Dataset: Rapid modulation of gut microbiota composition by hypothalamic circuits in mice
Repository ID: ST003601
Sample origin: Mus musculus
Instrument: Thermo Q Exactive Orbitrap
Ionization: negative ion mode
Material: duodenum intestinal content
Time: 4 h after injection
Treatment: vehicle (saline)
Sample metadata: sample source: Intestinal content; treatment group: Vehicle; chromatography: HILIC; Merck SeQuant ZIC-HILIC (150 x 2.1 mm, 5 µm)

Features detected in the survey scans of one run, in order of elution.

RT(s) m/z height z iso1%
1921 187.0622 2.8e4 - -
1921 201.8025 2.6e4 - -
1921 170.0472 2.3e4 - -
1921 267.0210 2.0e4 - -
1921 220.0481 1.9e4 - -
1925 353.2005 3.5e4 - -
1925 176.8441 2.3e4 - -
1925 123.9356 2.0e4 - -
1928 104.0363 2.8e4 - -
1928 187.1093 2.4e4 - -
1934 132.9931 7.7e5 - -
1934 115.0050 1.2e5 - -
1934 91.0271 1.2e5 - -
1934 140.0114 5.9e4 - -
1934 132.0679 3.2e4 - -
1934 204.0421 2.4e4 - -
1934 191.0205 2.4e4 - -
1934 164.0000 2.0e4 - -
1934 156.0321 1.3e4 - -
1937 137.0004 6.2e4 - -
1937 146.9730 6.0e4 - -
1941 66.0098 4.4e5 - -
1941 94.9726 3.4e4 - -
1941 119.9872 2.9e4 - -
1944 132.0217 2.3e4 - -
1947 182.9828 4.6e5 - -
1947 229.0889 3.2e4 - -
1951 170.8718 2.6e4 - -
1951 213.0001 2.5e4 - -
1951 193.0877 2.4e4 - -
1957 184.0738 2.7e4 - -
1957 179.0218 2.4e4 - -
1957 148.0297 2.4e4 - -
1960 166.0554 2.2e4 - -
1970 66.0097 3.8e5 - -
1973 90.9804 1.1e5 - -
